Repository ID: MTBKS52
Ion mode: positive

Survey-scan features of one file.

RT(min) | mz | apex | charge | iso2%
14.93 | 113.969 | 1.3e1 | - | -
14.94 | 145.960 | 3.2e1 | - | -
14.94 | 542.208 | 2.8e1 | - | -
14.94 | 538.540 | 2.0e1 | - | -
14.94 | 457.357 | 1.9e1 | - | -
14.94 | 101.513 | 1.9e1 | - | -
14.94 | 492.449 | 1.8e1 | - | -
14.94 | 256.917 | 1.4e1 | - | -
14.94 | 103.961 | 1.2e1 | - | -
14.94 | 715.202 | 1.2e1 | - | -
14.95 | 632.614 | 1.7e1 | - | -
14.95 | 596.627 | 1.7e1 | - | -
14.95 | 470.479 | 1.2e1 | - | -
14.95 | 113.519 | 1.0e1 | - | -
14.96 | 499.519 | 9.1e0 | - | -
14.97 | 263.243 | 3.7e1 | - | -
14.97 | 536.520 | 2.6e1 | - | -
14.97 | 340.182 | 2.3e1 | - | -
14.97 | 313.913 | 2.2e1 | - | -
14.97 | 117.967 | 1.9e1 | - | -
14.97 | 641.131 | 1.8e1 | - | -
14.97 | 582.609 | 1.7e1 | - | -
14.97 | 618.607 | 1.6e1 | - | -
14.97 | 602.584 | 1.4e1 | - | -
14.97 | 102.133 | 1.3e1 | - | -
14.98 | 566.566 | 2.6e1 | - | -
14.98 | 580.212 | 1.8e1 | - | -
14.98 | 110.020 | 1.8e1 | - | -
14.98 | 291.610 | 1.3e1 | - | -
14.98 | 338.174 | 4.3e1 | - | -
14.98 | 539.212 | 3.7e1 | - | -
14.98 | 399.402 | 2.2e1 | - | -
14.99 | 302.987 | 3.9e1 | - | -
14.99 | 606.596 | 2.3e1 | - | -
14.99 | 146.984 | 2.1e1 | - | -
14.99 | 100.965 | 1.3e1 | - | -
14.99 | 601.540 | 1.2e1 | - | -
15.00 | 284.919 | 5.1e1 | - | -
15.00 | 336.335 | 4.3e1 | - | -
15.00 | 594.600 | 2.1e1 | - | -
15.00 | 586.532 | 1.9e1 | - | -
15.00 | 567.570 | 1.6e1 | - | -
15.01 | 142.996 | 3.2e1 | - | -
15.01 | 562.538 | 2.1e1 | - | -
15.01 | 592.596 | 1.8e1 | - | -
15.01 | 137.971 | 1.0e1 | - | -
15.02 | 543.209 | 2.4e1 | - | -
15.02 | 537.519 | 1.7e1 | - | -
15.03 | 530.486 | 1.6e1 | - | -
15.03 | 607.594 | 1.5e1 | - | -
15.03 | 553.567 | 1.4e1 | - | -
15.03 | 464.421 | 1.1e1 | - | -
15.03 | 466.434 | 1.1e1 | - | -
15.03 | 458.224 | 9.8e0 | - | -
15.04 | 447.259 | 4.7e1 | - | -
15.04 | 144.992 | 3.9e1 | - | -
15.04 | 449.271 | 3.0e1 | - | -
15.04 | 522.512 | 2.4e1 | - | -
15.04 | 632.629 | 2.2e1 | - | -
15.04 | 677.661 | 9.1e0 | - | -
15.04 | 337.291 | 3.3e1 | - | -
15.04 | 526.537 | 2.6e1 | - | -
15.04 | 338.352 | 2.4e1 | - | -
15.04 | 113.967 | 1.7e1 | - | -
15.04 | 558.514 | 1.5e1 | - | -
15.04 | 149.030 | 1.3e1 | - | -
15.04 | 535.491 | 1.1e1 | - | -
15.05 | 101.012 | 3.3e1 | - | -
15.05 | 102.136 | 2.0e1 | - | -
15.05 | 590.567 | 1.9e1 | - | -
15.05 | 518.479 | 1.5e1 | - | -
15.05 | 663.652 | 1.0e1 | - | -
15.06 | 165.994 | 3.3e1 | - | -
15.06 | 508.488 | 2.8e1 | - | -
15.06 | 578.575 | 2.7e1 | - | -
15.06 | 610.622 | 2.1e1 | - | -
15.06 | 117.964 | 1.8e1 | - | -
15.06 | 556.564 | 1.8e1 | - | -
15.06 | 156.997 | 1.7e1 | - | -
15.06 | 544.201 | 1.3e1 | - | -
15.07 | 245.889 | 4.6e1 | - | -
15.07 | 183.967 | 1.3e1 | - | -
15.07 | 507.472 | 1.2e1 | - | -
15.07 | 577.566 | 1.1e1 | - | -
15.08 | 101.511 | 3.7e1 | - | -
15.08 | 467.284 | 3.6e1 | - | -
15.08 | 562.531 | 3.0e1 | - | -
15.08 | 580.590 | 2.9e1 | - | -
15.08 | 582.600 | 2.6e1 | - | -
15.08 | 309.297 | 2.0e1 | - | -
15.09 | 536.521 | 3.6e1 | - | -
15.09 | 510.506 | 3.5e1 | - | -
15.09 | 566.565 | 3.2e1 | - | -
15.09 | 138.982 | 3.0e1 | - | -
15.09 | 538.548 | 2.5e1 | - | -
15.09 | 520.494 | 2.3e1 | - | -
15.09 | 650.670 | 2.1e1 | - | -
15.09 | 453.788 | 1.9e1 | - | -
15.09 | 672.644 | 1.8e1 | - | -
15.09 | 664.688 | 1.7e1 | - | -
